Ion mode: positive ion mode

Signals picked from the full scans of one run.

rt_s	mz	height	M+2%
23	130.969	5.5e1	-
26	128.953	5.2e1	-
32	158.960	8.2e1	-
38	113.964	3.9e1	-
42	111.009	3.0e2	-
42	254.943	2.9e2	-
42	640.876	1.6e2	-
42	225.987	1.5e2	-
42	382.927	1.4e2	-
42	639.878	1.3e2	-
42	670.837	1.2e2	-
42	151.036	1.2e2	22
42	114.989	1.1e2	-
42	299.901	1.0e2	-
42	384.925	9.5e1	-
42	414.882	9.4e1	-
42	183.964	8.8e1	-
42	643.857	6.8e1	-
42	201.975	6.5e1	-
42	270.949	6.2e1	-
42	100.026	4.7e1	-
43	110.001	7.6e2	-
43	223.988	4.2e2	-
43	112.007	2.7e2	-
43	182.961	2.3e2	-
43	213.915	2.2e2	-
43	224.990	1.5e2	-
43	413.881	1.5e2	-
43	638.877	1.4e2	-
43	128.020	1.3e2	-
43	641.871	1.3e2	-
43	672.833	8.7e1	-
43	184.962	8.7e1	-
43	202.973	6.9e1	-
43	226.989	4.7e1	-
43	557.850	4.1e1	-
43	613.857	3.9e1	-
43	140.961	3.2e2	-
43	200.975	1.9e2	-
43	231.927	1.1e2	-
43	112.969	1.1e2	-
43	256.942	6.7e1	-
43	300.904	4.8e1	-
45	320.866	5.2e2	-
46	694.674	1.5e2	-
46	1032.516	1.2e2	-
46	696.678	9.9e1	-
46	510.779	8.9e1	-
47	526.755	4.5e2	-
47	442.796	2.9e2	-
47	778.638	1.2e2	-
47	190.913	1.1e2	-
47	358.834	9.5e1	-
47	462.767	9.1e1	-
47	1114.472	9.0e1	-
47	1200.435	7.9e1	-
47	290.844	2.9e3	-
47	206.880	1.7e3	-
47	542.726	1.3e3	57
47	458.767	9.9e2	-
47	122.922	9.7e2	-
47	460.766	4.7e2	-
47	274.873	2.6e2	-
47	718.606	2.1e2	-
47	800.572	2.0e2	-
47	794.607	1.9e2	-
47	884.538	1.7e2	-
47	796.609	1.5e2	-
47	294.846	1.4e2	-
47	610.716	1.3e2	-
47	1048.493	1.2e2	-
47	291.853	1.2e2	-
47	946.555	1.2e2	-
47	886.531	1.1e2	-
47	952.513	9.8e1	-
47	966.521	9.2e1	-
47	1049.476	6.3e1	-
47	1470.310	4.8e1	-
47	1342.339	4.4e1	-
47	1249.392	4.0e1	-
47	1379.308	3.9e1	-
48	292.845	1.0e3	-
48	208.884	5.9e2	-
48	124.924	2.1e2	-
48	880.572	1.7e2	-
48	448.751	9.2e1	-
49	212.848	3.1e2	-
49	185.032	4.3e2	-
50	105.110	7.8e1	-
50	134.046	6.0e1	-
50	305.136	6.1e1	-
51	148.059	4.4e2	-
51	130.048	3.9e2	-
51	104.070	9.1e1	-
52	147.076	2.2e2	-
52	102.055	1.0e2	-
52	215.021	9.3e1	-
52	203.054	4.8e1	-
53	219.026	1.7e2	-
53	455.115	5.1e2	-
54	138.054	2.5e2	-
55	293.062	5.6e2	-
55	263.017	3.8e2	-
55	161.092	5.2e1	-
56	723.190	3.4e2	-
56	1065.303	1.7e2	-
56	163.058	7.8e1	-
56	475.175	4.8e1	-
56	462.178	4.2e1	-
56	382.079	8.1e2	-
56	543.127	6.8e2	-
56	383.076	6.5e2	-
56	325.113	5.1e2	-
56	335.062	4.0e2	-
56	127.039	2.4e2	-
56	145.049	1.8e2	-
56	490.178	1.7e2	-
56	123.055	1.1e2	-
56	712.191	7.7e1	-
56	336.069	5.7e1	-
57	276.119	2.7e2	-
57	738.145	2.1e2	-
57	484.116	1.3e2	-
57	576.097	1.1e2	-
57	261.036	6.7e1	-
57	514.123	6.3e1	-
57	152.056	4.8e1	-
57	134.045	4.1e1	-
57	707.212	8.1e1	-
57	476.161	7.2e1	-
57	414.051	5.2e1	-
58	396.035	1.0e2	-
58	275.994	5.5e1	-
60	460.200	5.6e1	-
60	118.086	1.0e2	-
62	148.063	5.6e1	-
62	275.990	3.9e1	-
64	277.032	4.9e1	-
66	321.962	4.4e1	-
66	277.970	1.1e2	-
66	322.970	6.7e1	-
77	118.086	1.4e2	-
78	348.068	6.1e2	-
79	161.090	5.5e1	-
80	185.007	7.5e1	-
80	158.960	4.5e1	-
85	150.058	1.1e2	-
88	113.023	6.9e1	-
88	405.985	6.5e1	-
89	169.014	2.1e2	-
89	242.991	1.6e2	-
89	125.025	7.5e1	-
89	143.035	6.1e1	-
89	450.974	6.1e1	-
89	141.018	5.6e1	-
89	409.018	5.7e1	-
89	147.031	4.7e1	-
90	393.982	3.7e2	-
90	437.971	3.3e2	-
90	438.980	2.6e2	36
90	129.018	2.3e2	-
90	139.003	2.1e2	-
90	111.008	6.9e1	-
90	322.083	4.9e1	-
90	338.092	4.4e1	-
90	157.013	7.6e1	-
91	291.960	4.3e1	-
91	348.064	4.0e1	-
96	130.050	4.5e1	-
97	228.970	5.4e1	-
101	165.055	2.1e2	-
101	123.044	2.1e2	2
107	141.958	8.6e1	-
107	141.960	7.3e1	-
109	322.086	1.4e2	-
110	332.135	1.4e2	-
110	113.035	9.3e1	-
112	165.052	3.4e2	-
112	183.083	9.5e1	-
112	614.163	7.8e1	-
113	165.054	3.6e2	-
113	307.077	3.0e2	-
113	136.075	1.8e2	-
113	484.114	1.1e2	-
113	308.083	9.2e1	-
113	289.972	8.0e1	-
113	666.069	4.3e1	-
113	101.023	1.2e2	-
113	407.997	9.0e1	-
113	355.075	5.0e1	-
113	152.059	4.1e1	-
117	348.071	2.4e2	-
118	132.100	3.4e2	-
119	269.108	3.0e2	-
119	136.062	2.3e2	-
123	152.054	1.0e2	-
123	284.097	5.7e1	-
123	132.099	4.0e2	-
126	346.114	7.9e1	-
129	128.951	4.0e1	-
131	130.968	5.3e1	-
135	128.950	4.5e1	-
140	128.954	4.5e1	-
144	217.154	4.0e1	-
148	247.129	5.1e1	-
153	166.079	7.2e2	-
153	120.077	5.7e2	-
153	167.088	1.6e2	-
153	121.084	9.3e1	-
153	131.050	4.4e1	-
162	220.117	1.9e2	-
164	219.133	1.2e2	-
166	404.151	5.7e1	-
168	128.952	4.9e1	-
170	158.962	1.2e2	-
171	203.140	7.1e1	-
171	233.149	5.4e1	-
173	128.953	4.6e1	-
176	474.172	2.2e2	-
182	113.964	5.7e1	-
184	501.118	5.9e1	-
186	235.143	1.1e2	-
188	229.156	3.9e1	-
188	448.194	2.5e2	-
190	141.962	4.4e1	-
192	188.068	5.1e2	-
192	205.096	2.5e2	-
196	561.238	1.5e2	-
201	231.171	1.1e2	-
209	128.953	5.0e1	-
211	611.155	5.0e1	-
216	581.143	3.0e3	-
216	584.151	7.2e1	-
216	613.136	6.3e1	-
217	436.174	5.8e1	-
219	130.967	5.9e1	-
220	467.120	4.4e1	-
223	186.958	4.7e1	-
226	408.179	4.3e1	-
227	595.159	1.1e2	-
227	265.158	4.8e1	-
227	1161.298	1.1e2	-
227	634.056	7.3e1	-
227	607.593	5.7e1	-
228	582.150	2.3e3	6
228	580.138	1.5e2	-
228	613.139	1.4e2	13
228	608.100	7.8e1	-
228	680.069	7.2e1	-
228	563.141	8.0e1	-
228	603.123	4.2e1	-
229	579.133	9.4e1	-
230	406.162	7.8e1	-
231	408.177	6.1e1	-
231	128.954	5.0e1	-
231	635.072	4.7e1	-
232	581.142	3.5e3	-
232	245.186	9.7e1	-
233	565.147	2.8e3	-
234	233.084	6.1e1	-
235	612.161	2.1e3	8
235	664.065	1.7e2	-
235	643.147	1.3e2	-
235	665.075	1.3e2	-
235	1275.221	8.0e1	-
235	609.141	6.4e1	-
236	610.149	1.4e2	-
238	727.205	6.0e1	-
238	113.965	5.4e1	-
238	186.958	4.0e1	-
240	595.164	8.3e1	-
240	581.144	6.9e1	-
243	587.132	5.5e1	-
244	566.153	2.6e3	7
244	547.139	1.6e2	-
244	245.187	1.2e2	-
244	1129.292	1.1e2	-
245	956.122	8.3e1	-
245	340.072	4.4e2	-
245	611.161	6.9e1	-
246	339.063	1.6e3	-
248	449.105	1.1e3	9
249	547.140	9.7e1	-
249	618.058	7.0e1	-
249	592.110	4.9e1	-
249	664.068	4.6e1	-
250	565.146	3.8e3	10
250	1182.209	4.8e1	-
255	186.958	4.6e1	-
255	130.967	5.9e1	-
256	236.180	3.3e2	-
257	1242.231	1.0e2	-
257	617.147	4.6e1	-
257	596.166	2.1e3	-
257	433.110	1.5e2	-
257	649.076	1.3e2	-
260	480.219	2.2e2	-
260	481.232	7.1e1	-
262	113.962	5.3e1	-
263	757.191	3.4e3	12
263	565.158	1.2e2	-
264	756.190	3.9e1	-
265	787.202	3.0e3	12
265	626.175	1.9e3	-
265	482.234	2.0e2	-
265	678.081	1.3e2	-
265	463.125	7.9e1	-
265	841.126	4.7e1	-
265	647.148	4.2e1	-
267	535.137	1.5e2	-
268	480.219	2.1e2	-
270	141.958	3.9e1	-
271	683.139	5.0e2	-
272	653.134	5.5e1	-
272	715.137	4.7e1	-
273	595.158	1.5e2	-
273	433.111	1.6e2	-
276	787.198	6.2e1	-
277	113.965	6.0e1	-
279	669.162	1.4e2	-
279	503.185	3.0e2	-
279	311.128	9.5e1	-
279	341.135	8.0e1	-
279	593.142	6.1e1	-
280	757.191	1.9e2	-
280	113.963	5.0e1	-
281	147.044	7.6e1	-
284	449.103	8.6e2	-
285	339.073	7.0e1	-
286	479.117	2.3e2	-
286	186.956	4.1e1	-
287	111.017	4.2e1	-
290	113.965	5.2e1	-
291	801.217	3.8e3	13
291	854.125	5.2e1	-
291	855.126	5.2e1	-
291	147.040	3.9e1	-
291	177.053	4.6e1	-
292	741.195	2.6e3	12
292	493.132	1.7e2	-
292	331.081	1.6e2	-
292	771.206	5.8e3	11
292	825.124	9.3e1	-
293	648.069	4.0e1	-
294	186.955	4.2e1	-
295	655.185	1.1e2	-
295	130.968	6.5e1	-
297	515.151	1.0e2	-
298	579.170	1.1e2	20
299	182.189	8.6e1	-
302	639.186	9.2e2	9
303	569.309	5.1e1	-
304	113.964	5.8e1	-
305	577.148	2.5e2	-
306	625.174	1.3e2	-
307	186.956	4.7e1	-
307	741.199	2.8e2	15
308	787.199	5.9e1	-
310	771.207	2.3e2	-
310	772.221	9.0e1	-
314	353.086	1.5e2	-
315	859.187	3.0e2	14
317	588.073	9.6e1	-
317	492.123	9.4e1	-
318	494.128	1.4e3	-
318	985.253	9.0e2	22
318	495.139	3.9e2	-
318	1039.171	1.0e2	-
318	592.047	7.4e1	-
318	988.299	4.0e1	-
319	829.172	6.5e1	-
319	463.120	9.1e2	-
319	214.178	5.0e1	-
321	845.207	7.3e1	-
321	141.958	4.2e1	-
322	186.958	5.1e1	-
326	128.954	5.3e1	-
331	493.131	1.6e2	-
331	771.212	5.3e1	-
331	515.150	9.4e1	-
332	719.208	3.0e2	-
332	689.199	2.6e2	-
334	801.221	8.4e1	-
334	128.952	5.6e1	-
337	186.960	4.3e1	-
338	659.193	6.9e1	-
338	130.967	6.9e1	-
340	801.216	1.3e2	-
342	689.199	2.7e2	-
343	186.956	5.4e1	-
345	771.211	7.1e1	-
347	411.036	8.6e1	-
349	557.160	8.0e1	-
349	128.953	5.6e1	-
350	557.165	1.1e2	-
350	141.958	4.6e1	-
356	141.960	4.6e1	-
362	699.182	6.3e1	-
364	659.187	3.9e1	-
370	158.961	1.6e2	-
